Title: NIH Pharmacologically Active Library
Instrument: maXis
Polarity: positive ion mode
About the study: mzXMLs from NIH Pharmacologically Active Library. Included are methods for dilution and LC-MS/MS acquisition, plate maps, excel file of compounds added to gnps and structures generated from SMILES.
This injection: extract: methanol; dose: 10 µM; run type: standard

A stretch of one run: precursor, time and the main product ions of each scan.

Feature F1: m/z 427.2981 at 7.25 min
mz,intensity
95.085,84
149.133,61
161.110,63
184.885,63
191.179,71
198.121,61
227.992,58
231.207,87
242.169,82
301.121,100
315.127,65
325.209,90
340.291,74
367.870,58

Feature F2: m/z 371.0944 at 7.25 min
mz,intensity
134.097,55
163.147,45
166.118,44
170.094,46
186.931,51
205.250,69
219.174,58
267.001,100
270.007,53
283.037,43
284.193,47
286.998,48
324.148,46
368.421,88

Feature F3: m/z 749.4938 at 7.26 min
mz,intensity
51.984,24
196.946,21
283.955,21
419.278,24
421.200,20
494.785,21
594.916,22
652.600,23
695.354,24
709.373,95
710.378,28
711.376,35
746.164,28
749.499,100

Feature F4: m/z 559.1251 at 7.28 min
mz,intensity
100.073,91
134.061,77
158.100,71
192.027,80
216.923,79
240.913,71
243.173,73
259.857,100
308.911,80
377.244,71
443.308,75
477.342,82
499.369,82
509.382,75

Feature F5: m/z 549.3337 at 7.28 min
mz,intensity
121.100,34
168.941,36
182.062,32
190.121,40
197.108,40
198.129,34
276.163,36
296.343,34
313.179,81
377.193,100
378.209,34
485.268,43
489.329,68
546.364,53

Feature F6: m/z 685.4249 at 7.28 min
mz,intensity
107.085,35
119.080,38
142.161,41
201.104,41
220.106,38
266.174,35
285.086,41
302.162,37
351.216,38
491.721,37
533.331,45
673.123,39
683.458,41
685.427,100

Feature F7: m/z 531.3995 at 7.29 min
mz,intensity
95.087,46
105.002,82
109.026,50
119.088,100
133.065,44
154.000,49
184.977,52
185.115,46
209.878,46
279.146,45
281.178,42
283.144,47
303.173,42
454.297,42

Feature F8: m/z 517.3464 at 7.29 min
mz,intensity
119.047,29
175.111,65
181.102,28
202.117,100
203.112,30
247.103,50
248.127,95
249.132,35
266.137,53
317.169,45
344.185,28
345.189,36
405.229,28
456.306,55

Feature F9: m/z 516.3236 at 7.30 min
mz,intensity
119.047,32
147.114,34
157.100,29
175.110,34
202.122,100
220.132,53
248.129,74
266.142,33
344.179,49
345.179,31
404.200,70
456.305,48
457.318,30
516.327,74

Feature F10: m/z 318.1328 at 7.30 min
mz,intensity
91.019,13
114.009,48
116.008,16
120.079,13
132.964,14
133.076,14
133.099,26
138.091,21
141.020,100
142.022,18
143.017,52
146.072,18
161.096,32
178.121,18

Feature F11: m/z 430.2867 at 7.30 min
mz,intensity
57.899,52
98.981,47
109.099,47
143.088,47
157.927,41
158.959,48
173.127,49
187.138,57
268.139,42
288.240,65
310.863,46
318.167,42
412.394,45
430.288,100

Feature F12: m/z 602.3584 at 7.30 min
mz,intensity
193.030,25
200.143,27
228.135,34
229.122,24
246.148,46
274.140,45
275.150,22
292.153,46
370.197,36
490.238,34
491.245,33
542.342,43
543.351,29
602.364,100

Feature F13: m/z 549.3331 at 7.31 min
mz,intensity
123.114,26
179.067,28
184.881,26
197.079,34
208.921,29
245.108,27
256.247,28
265.066,28
269.801,31
377.189,41
419.207,38
437.207,32
489.310,72
549.340,100

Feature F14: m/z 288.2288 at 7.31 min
mz,intensity
102.862,5
159.090,6
174.085,8
176.868,5
217.147,8
230.159,8
232.167,12
246.119,6
249.213,5
258.184,14
260.265,5
272.200,55
273.208,21
288.231,100

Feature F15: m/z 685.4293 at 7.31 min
mz,intensity
143.009,22
143.107,24
226.156,42
256.958,22
294.167,22
301.204,21
318.171,30
367.209,22
405.211,26
420.248,25
607.419,32
628.384,25
683.430,41
685.428,100

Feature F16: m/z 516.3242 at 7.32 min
mz,intensity
119.084,16
174.128,34
175.108,48
202.121,100
203.129,31
230.118,18
248.128,64
249.128,27
266.137,23
344.185,51
404.203,34
405.207,16
456.311,22
516.329,89

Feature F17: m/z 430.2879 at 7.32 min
mz,intensity
47.041,50
111.043,41
138.092,36
145.090,49
147.116,36
175.012,46
184.883,45
244.103,42
296.720,37
318.161,85
319.165,57
410.432,34
427.298,49
430.293,100

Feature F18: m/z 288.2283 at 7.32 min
mz,intensity
174.092,5
217.141,4
230.155,5
231.159,5
232.168,4
245.178,5
256.167,5
257.175,6
258.183,17
259.185,6
272.199,77
273.205,39
274.206,8
288.231,100

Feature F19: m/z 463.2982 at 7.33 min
mz,intensity
58.990,30
148.080,29
199.097,27
212.037,28
241.813,23
257.939,24
290.845,24
351.169,26
353.783,23
372.166,26
422.267,26
431.491,23
461.357,23
463.298,100

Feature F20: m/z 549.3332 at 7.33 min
mz,intensity
117.069,21
133.100,32
146.101,23
226.091,20
258.145,33
325.084,30
377.193,26
437.212,43
489.309,71
489.315,34
490.318,55
507.368,21
547.369,31
549.332,100

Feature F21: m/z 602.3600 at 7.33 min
mz,intensity
98.985,18
145.066,24
228.139,27
246.145,26
274.152,22
290.221,17
292.153,56
310.154,22
311.179,17
371.203,17
482.316,21
542.340,23
543.349,40
602.362,100

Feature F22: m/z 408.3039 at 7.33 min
mz,intensity
52.940,49
88.871,54
95.086,53
107.085,47
137.085,64
148.111,87
160.114,47
178.116,100
239.174,58
250.175,53
251.177,47
310.242,49
320.246,49
331.097,51

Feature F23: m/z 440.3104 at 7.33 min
mz,intensity
109.068,38
109.101,68
154.099,27
195.130,28
230.155,51
234.161,37
244.168,35
245.175,100
246.202,23
272.205,22
384.251,28
394.309,28
422.297,24
440.309,68

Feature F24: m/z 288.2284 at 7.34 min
mz,intensity
174.091,8
216.137,6
230.151,11
245.176,8
256.166,8
257.179,4
258.187,23
259.188,6
260.198,4
263.156,7
272.200,94
273.205,41
274.213,10
288.232,100

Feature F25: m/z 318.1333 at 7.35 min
mz,intensity
95.087,7
105.067,15
114.011,55
116.009,15
120.080,11
121.087,8
133.097,12
134.095,8
141.022,100
143.018,20
146.075,8
160.111,14
161.095,12
178.119,17

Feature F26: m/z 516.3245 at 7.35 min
mz,intensity
95.083,42
148.110,42
202.122,59
208.942,49
221.112,42
243.134,100
248.126,81
250.132,41
266.137,68
287.947,49
325.195,46
345.158,43
458.319,56
516.331,74

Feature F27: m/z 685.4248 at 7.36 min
mz,intensity
113.055,17
129.963,18
231.156,18
307.252,15
313.131,14
319.175,19
344.128,14
425.262,14
442.099,14
521.684,16
526.463,18
553.350,17
683.435,25
685.430,100

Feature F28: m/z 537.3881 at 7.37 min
mz,intensity
123.128,9
145.104,9
149.138,9
196.198,10
240.925,8
273.027,9
281.238,9
318.788,8
335.170,8
369.216,13
424.044,10
496.291,100
497.297,39
537.390,31

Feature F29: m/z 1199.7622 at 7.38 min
mz,intensity
143.963,5
219.171,8
220.171,7
537.398,6
538.395,5
603.966,5
685.422,10
686.441,6
900.581,5
901.629,5
921.598,9
922.578,5
1197.750,6
1199.771,100

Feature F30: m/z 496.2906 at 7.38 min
mz,intensity
131.979,2
137.139,2
149.126,2
162.079,2
181.049,2
219.203,2
219.944,2
229.202,2
282.173,2
293.291,2
423.433,2
465.879,2
494.466,3
496.292,100
